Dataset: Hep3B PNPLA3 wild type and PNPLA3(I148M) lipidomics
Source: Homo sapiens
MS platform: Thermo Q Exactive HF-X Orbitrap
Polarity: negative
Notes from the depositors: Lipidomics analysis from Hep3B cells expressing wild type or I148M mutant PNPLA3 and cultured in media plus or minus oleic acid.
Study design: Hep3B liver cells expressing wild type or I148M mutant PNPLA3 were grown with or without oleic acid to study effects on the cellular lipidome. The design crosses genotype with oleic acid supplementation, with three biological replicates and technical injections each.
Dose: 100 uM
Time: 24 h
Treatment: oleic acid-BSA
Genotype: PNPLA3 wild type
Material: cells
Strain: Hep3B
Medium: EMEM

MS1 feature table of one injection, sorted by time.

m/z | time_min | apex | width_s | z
860.545 | 13.66 | 1.8e5 | 7 | 1
610.541 | 13.66 | 1.7e5 | 5 | -
568.531 | 13.66 | 1.5e5 | 6 | 1
687.521 | 13.66 | 1.1e5 | 5 | -
925.599 | 13.66 | 9.3e4 | 33 | -
860.497 | 13.66 | 6.8e4 | 7 | 1
482.336 | 13.66 | 6.0e4 | 21 | -
950.610 | 13.66 | 5.6e4 | 18 | -
784.587 | 13.66 | 5.3e4 | 15 | -
528.470 | 13.66 | 4.7e4 | 24 | -
299.259 | 13.66 | 4.5e4 | 27 | -
886.581 | 13.67 | 3.8e5 | 23 | 1
966.501 | 13.67 | 8.9e4 | 9 | 1
1542.147 | 13.67 | 7.1e4 | 7 | 1
1501.105 | 13.67 | 5.0e4 | 5 | -
645.150 | 13.67 | 4.8e4 | 37 | -
904.531 | 13.69 | 3.3e5 | 8 | 1
1464.893 | 13.69 | 3.2e5 | 7 | 1
798.527 | 13.69 | 3.1e5 | 9 | 1
841.647 | 13.69 | 2.1e5 | 22 | 1
1244.750 | 13.69 | 7.5e4 | 6 | 1
852.517 | 13.69 | 6.9e4 | 8 | 1
1538.117 | 13.69 | 6.7e4 | 6 | 1
768.173 | 13.69 | 6.5e4 | 7 | -
1034.488 | 13.69 | 5.5e4 | 9 | 1
598.542 | 13.69 | 5.1e4 | 9 | -
950.523 | 13.69 | 4.4e4 | 5 | -
992.581 | 13.69 | 4.3e4 | 30 | -
539.505 | 13.69 | 4.1e4 | 19 | -
485.420 | 13.69 | 4.0e4 | 19 | -
846.614 | 13.70 | 3.2e5 | 17 | -
898.515 | 13.70 | 2.0e5 | 8 | 1
912.596 | 13.70 | 1.2e5 | 19 | 1
972.518 | 13.70 | 1.1e5 | 11 | 1
866.516 | 13.70 | 9.2e4 | 11 | -
214.391 | 13.70 | 8.3e4 | 29 | -
712.588 | 13.70 | 4.2e4 | 5 | -
926.602 | 13.70 | 4.1e4 | 26 | -
788.583 | 13.72 | 3.2e5 | 18 | 1
774.801 | 13.72 | 6.1e4 | 11 | -
762.385 | 13.72 | 5.4e4 | 9 | -
232.931 | 13.72 | 4.3e4 | 19 | -
1040.505 | 13.72 | 4.1e4 | 15 | -
859.621 | 13.73 | 6.1e4 | 11 | -
713.538 | 13.75 | 4.0e4 | 9 | -
955.570 | 13.76 | 6.7e4 | 14 | -
496.482 | 13.76 | 4.7e4 | 41 | -
988.695 | 13.76 | 4.0e4 | 6 | 1
637.505 | 13.78 | 1.7e5 | 12 | 1
903.599 | 13.78 | 1.1e5 | 8 | 1
440.419 | 13.78 | 7.1e4 | 48 | -
1022.553 | 13.78 | 4.9e4 | 18 | -
277.145 | 13.78 | 4.5e4 | 23 | -
264.934 | 13.79 | 7.6e4 | 49 | -
681.512 | 13.81 | 1.2e5 | 13 | 1
1367.840 | 13.81 | 9.2e4 | 6 | 1
815.632 | 13.81 | 8.2e4 | 15 | -
749.500 | 13.81 | 7.9e4 | 8 | -
1329.804 | 13.81 | 6.3e4 | 6 | 1
1180.758 | 13.81 | 5.2e4 | 8 | 1
821.597 | 13.82 | 3.2e5 | 13 | 1
838.598 | 13.82 | 1.9e5 | 17 | -
818.524 | 13.84 | 7.1e4 | 7 | 1
1249.308 | 13.84 | 5.2e4 | 9 | 1
818.537 | 13.85 | 6.7e4 | 5 | 1
1480.888 | 13.87 | 1.2e5 | 5 | 1
702.544 | 13.87 | 8.9e4 | 14 | -
1399.868 | 13.87 | 6.2e4 | 6 | 1
407.169 | 13.87 | 6.1e4 | 35 | -
1014.710 | 13.88 | 3.0e5 | 7 | 1
848.543 | 13.88 | 1.2e5 | 9 | 1
594.547 | 13.88 | 1.2e5 | 5 | 1
839.602 | 13.88 | 9.1e4 | 16 | -
891.682 | 13.88 | 8.3e4 | 10 | -
629.444 | 13.88 | 5.2e4 | 9 | -
1438.879 | 13.90 | 3.7e5 | 7 | 1
840.575 | 13.90 | 1.9e5 | 14 | 1
962.679 | 13.90 | 1.3e5 | 6 | 1
866.588 | 13.90 | 1.2e5 | 21 | 1
1218.734 | 13.90 | 6.7e4 | 6 | 1
662.534 | 13.90 | 6.1e4 | 6 | -
724.521 | 13.91 | 1.6e5 | 7 | 1
816.631 | 13.91 | 6.5e4 | 11 | -
916.531 | 13.91 | 4.4e4 | 6 | 1
627.532 | 13.93 | 3.2e5 | 6 | 1
777.565 | 13.93 | 2.3e5 | 7 | -
636.559 | 13.93 | 1.2e5 | 7 | 1
704.546 | 13.93 | 9.2e4 | 7 | 1
1317.296 | 13.93 | 4.4e4 | 6 | 1
1247.310 | 13.93 | 4.4e4 | 8 | 1
696.579 | 13.93 | 4.0e4 | 6 | -
551.541 | 13.93 | 4.0e4 | 31 | -
783.572 | 13.94 | 8.9e4 | 12 | -
868.606 | 13.94 | 7.7e4 | 19 | 1
202.928 | 13.94 | 5.9e4 | 45 | -
888.679 | 13.94 | 5.5e4 | 5 | 1
1153.761 | 13.94 | 4.9e4 | 15 | -
764.581 | 13.96 | 3.4e5 | 24 | 1
1277.809 | 13.96 | 1.8e5 | 6 | 1
310.931 | 13.96 | 1.1e5 | 36 | -
